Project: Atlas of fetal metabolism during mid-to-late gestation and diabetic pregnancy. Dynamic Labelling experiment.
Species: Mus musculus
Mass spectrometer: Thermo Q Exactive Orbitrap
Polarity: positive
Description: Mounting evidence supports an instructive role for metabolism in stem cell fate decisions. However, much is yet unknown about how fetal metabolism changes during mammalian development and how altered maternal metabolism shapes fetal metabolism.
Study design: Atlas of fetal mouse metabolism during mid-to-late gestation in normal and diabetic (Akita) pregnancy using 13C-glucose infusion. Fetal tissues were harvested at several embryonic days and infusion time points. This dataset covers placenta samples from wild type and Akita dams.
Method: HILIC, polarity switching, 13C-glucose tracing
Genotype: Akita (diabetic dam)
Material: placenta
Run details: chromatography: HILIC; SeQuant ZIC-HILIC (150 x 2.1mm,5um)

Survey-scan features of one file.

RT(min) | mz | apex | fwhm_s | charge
25.44 | 542.3181 | 2.4e3 | 31 | -
25.50 | 95.0857 | 7.2e4 | 11 | -
25.50 | 101.0791 | 3.0e3 | 45 | -
25.50 | 888.7365 | 2.9e3 | 52 | -
25.50 | 225.1840 | 2.3e3 | 45 | -
25.55 | 128.9482 | 5.3e4 | 90 | -
25.55 | 112.1088 | 2.1e4 | 32 | -
25.55 | 228.1224 | 4.2e3 | 245 | -
25.55 | 160.9008 | 3.0e3 | 24 | -
25.55 | 637.7916 | 2.8e3 | 28 | -
25.55 | 445.1181 | 2.7e3 | 73 | -
25.55 | 886.7621 | 2.7e3 | 17 | -
25.61 | 625.7997 | 6.4e3 | 49 | -
25.61 | 910.7181 | 3.8e3 | 110 | -
25.61 | 135.0800 | 3.4e3 | 76 | -
25.61 | 432.2786 | 2.8e3 | 21 | -
25.61 | 403.8844 | 2.7e3 | 127 | -
25.61 | 268.1030 | 2.4e3 | 31 | -
25.67 | 112.1140 | 6.2e4 | 35 | -
25.67 | 128.9688 | 9.1e3 | 48 | -
25.67 | 128.9742 | 2.8e3 | 90 | -
25.67 | 136.1119 | 2.7e3 | 14 | -
25.67 | 234.0825 | 2.5e3 | 35 | -
25.67 | 240.1698 | 2.3e3 | 52 | -
25.73 | 117.0697 | 3.3e3 | 124 | -
25.73 | 188.0264 | 2.5e3 | 52 | -
25.79 | 90.0916 | 3.2e4 | 21 | -
25.79 | 128.9640 | 6.0e3 | 80 | -
25.79 | 234.9290 | 5.6e3 | 35 | -
25.79 | 552.3879 | 3.6e3 | 59 | -
25.79 | 482.4031 | 3.6e3 | 17 | -
25.79 | 213.1840 | 3.4e3 | 114 | -
25.84 | 700.7636 | 3.5e3 | 124 | -
25.84 | 138.0907 | 2.8e3 | 62 | -
25.84 | 97.0398 | 2.7e3 | 24 | -
25.84 | 291.1691 | 2.5e3 | 52 | -
25.84 | 84.9634 | 2.2e3 | 28 | -
25.84 | 126.0659 | 2.2e3 | 21 | -
25.90 | 230.2469 | 2.0e4 | 41 | 1
25.90 | 157.0852 | 2.7e3 | 17 | -
25.96 | 447.3455 | 4.2e3 | 106 | -
25.96 | 837.7256 | 3.2e3 | 24 | -
25.96 | 138.0547 | 3.1e3 | 134 | -
25.96 | 262.1427 | 2.4e3 | 38 | -
26.02 | 91.0545 | 2.6e4 | 48 | -
26.02 | 128.9693 | 7.9e3 | 75 | -
26.02 | 773.7536 | 4.0e3 | 134 | -
26.02 | 112.1295 | 2.8e3 | 86 | -
26.08 | 95.0857 | 7.7e4 | 41 | -
26.08 | 541.3977 | 3.6e3 | 62 | -
26.08 | 846.7453 | 2.9e3 | 17 | -
26.08 | 179.1061 | 2.6e3 | 27 | -
26.08 | 113.1109 | 2.3e3 | 31 | -
26.08 | 286.2734 | 2.3e3 | 14 | -
26.08 | 331.0008 | 2.0e3 | 21 | -
26.13 | 128.9625 | 9.0e3 | 176 | -
26.13 | 234.9282 | 5.6e3 | 27 | -
26.13 | 815.7441 | 4.7e3 | 86 | -
26.13 | 678.7681 | 4.4e3 | 62 | -
26.13 | 446.4239 | 4.0e3 | 214 | -
26.13 | 388.2525 | 3.8e3 | 186 | -
26.13 | 866.7236 | 3.7e3 | 148 | -
26.13 | 114.0930 | 2.7e3 | 66 | -
26.19 | 718.7995 | 4.5e3 | 131 | -
26.19 | 848.7164 | 4.1e3 | 96 | -
26.19 | 149.1167 | 3.5e3 | 186 | -
26.19 | 133.0856 | 3.4e3 | 103 | -
26.24 | 835.7544 | 4.9e3 | 69 | -
26.24 | 990.7546 | 3.3e3 | 110 | -
26.24 | 163.0384 | 3.0e3 | 21 | -
26.30 | 100.0758 | 4.2e4 | 72 | -
26.30 | 822.7378 | 3.5e3 | 186 | -
26.30 | 497.8534 | 2.4e3 | 34 | -
26.30 | 416.2133 | 2.3e3 | 24 | -
26.36 | 771.7813 | 5.2e3 | 214 | -
26.36 | 398.8391 | 3.3e3 | 72 | -
26.36 | 100.0395 | 3.2e3 | 69 | -
26.36 | 72.0448 | 2.8e3 | 45 | -
26.36 | 452.3197 | 2.7e3 | 14 | -
26.36 | 466.8547 | 2.6e3 | 86 | -
26.36 | 427.0032 | 2.6e3 | 45 | -
26.41 | 95.0857 | 8.0e4 | 31 | -
26.41 | 130.1586 | 4.8e4 | 114 | -
26.41 | 623.8263 | 3.9e3 | 186 | -
26.41 | 412.3188 | 3.8e3 | 27 | -
26.41 | 123.0914 | 3.0e3 | 103 | -
26.41 | 593.8041 | 2.8e3 | 162 | -
26.41 | 124.0965 | 2.6e3 | 45 | -
26.41 | 526.4286 | 2.2e3 | 34 | -
26.47 | 381.8763 | 8.6e3 | 227 | -
26.47 | 112.1195 | 6.9e3 | 127 | -
26.47 | 234.9287 | 5.9e3 | 38 | -
26.47 | 112.1217 | 5.3e3 | 44 | -
26.47 | 370.1844 | 3.4e3 | 31 | -
26.47 | 888.7370 | 3.1e3 | 89 | -
26.47 | 143.0393 | 2.9e3 | 55 | -
26.47 | 140.0698 | 2.7e3 | 24 | -
26.53 | 124.0870 | 4.0e3 | 92 | -
26.53 | 678.7806 | 4.0e3 | 34 | -
26.53 | 659.7752 | 3.8e3 | 76 | -
26.53 | 249.1839 | 3.4e3 | 27 | -
26.58 | 112.1077 | 3.0e4 | 21 | -
26.58 | 202.2158 | 9.6e3 | 27 | -
26.58 | 462.8181 | 3.3e3 | 107 | -
26.58 | 157.0852 | 2.8e3 | 48 | -
26.64 | 128.9482 | 5.7e4 | 96 | -
26.64 | 605.7903 | 1.2e4 | 214 | -
26.64 | 398.8833 | 3.2e3 | 179 | -
26.64 | 425.8661 | 2.9e3 | 48 | -
26.64 | 280.1612 | 2.3e3 | 17 | -
26.70 | 102.0915 | 2.7e4 | 117 | -
26.70 | 572.8025 | 4.1e3 | 86 | -
26.70 | 275.2569 | 3.9e3 | 79 | -
26.70 | 877.7443 | 3.7e3 | 31 | -
26.70 | 112.0507 | 3.0e3 | 62 | -
26.70 | 537.1634 | 2.9e3 | 55 | -
26.70 | 234.9011 | 2.5e3 | 38 | -
26.70 | 213.0354 | 2.2e3 | 31 | -
26.76 | 90.0916 | 3.6e4 | 55 | -
26.76 | 112.1081 | 2.7e4 | 44 | -
26.76 | 304.2986 | 4.1e3 | 31 | -
26.76 | 209.1527 | 2.2e3 | 21 | -
26.81 | 130.1586 | 5.7e4 | 24 | -
26.81 | 729.7902 | 5.5e3 | 141 | -
26.81 | 181.0966 | 2.9e3 | 55 | -
26.81 | 163.0384 | 2.7e3 | 24 | -
26.81 | 185.1168 | 2.5e3 | 24 | -
26.87 | 793.7626 | 4.6e3 | 89 | -
26.87 | 824.7632 | 3.9e3 | 55 | -
26.87 | 114.0930 | 2.8e3 | 51 | -
26.87 | 103.9558 | 2.7e3 | 145 | -
26.87 | 175.1477 | 2.3e3 | 27 | -
26.93 | 689.7709 | 3.7e3 | 75 | -
26.93 | 212.9352 | 2.7e3 | 41 | -
26.99 | 802.7809 | 3.9e3 | 75 | -
26.99 | 665.8179 | 3.5e3 | 148 | -
26.99 | 466.8546 | 3.3e3 | 27 | -
26.99 | 226.1066 | 2.3e3 | 27 | -
27.04 | 112.1086 | 2.6e4 | 41 | -
27.04 | 740.7807 | 4.6e3 | 172 | -
27.04 | 822.7383 | 4.3e3 | 65 | -
27.04 | 213.1840 | 2.9e3 | 62 | -
27.04 | 319.8936 | 2.4e3 | 24 | -
27.10 | 95.0857 | 8.1e4 | 24 | -
27.10 | 172.1691 | 3.0e3 | 51 | -
27.10 | 96.0807 | 2.9e3 | 234 | -
27.10 | 105.0740 | 2.8e3 | 34 | -
27.16 | 795.7358 | 3.4e3 | 106 | -
27.16 | 554.8120 | 3.1e3 | 116 | -
27.16 | 234.0889 | 2.1e3 | 55 | -
27.21 | 552.3881 | 2.4e3 | 17 | -
27.27 | 112.1248 | 5.6e3 | 41 | -
27.27 | 212.1047 | 5.4e3 | 165 | -
27.27 | 835.7544 | 3.2e3 | 41 | -
27.27 | 510.3965 | 3.2e3 | 51 | -
27.27 | 126.0549 | 2.5e3 | 24 | -
27.27 | 101.0790 | 2.5e3 | 58 | -
27.27 | 541.3967 | 2.4e3 | 21 | -
27.33 | 91.0545 | 2.6e4 | 79 | -
27.33 | 529.9229 | 3.2e3 | 131 | -
27.33 | 157.0856 | 3.0e3 | 31 | -
27.33 | 249.1842 | 3.0e3 | 27 | -
27.33 | 101.0711 | 2.8e3 | 69 | -
27.33 | 98.0714 | 2.7e3 | 27 | -
27.33 | 110.1045 | 2.5e3 | 106 | -
27.33 | 130.0648 | 2.5e3 | 41 | -
27.33 | 416.2130 | 2.3e3 | 24 | -
27.39 | 130.1586 | 7.5e4 | 34 | -
27.39 | 169.1329 | 2.3e3 | 21 | -
27.39 | 526.4289 | 2.1e3 | 21 | -
27.44 | 128.9486 | 5.0e4 | 89 | -
27.50 | 95.0857 | 8.4e4 | 41 | -
27.56 | 128.9381 | 7.5e3 | 31 | -
27.61 | 174.1847 | 2.7e3 | 24 | -
27.61 | 90.0552 | 2.3e3 | 31 | -
27.67 | 140.0699 | 2.7e3 | 24 | -
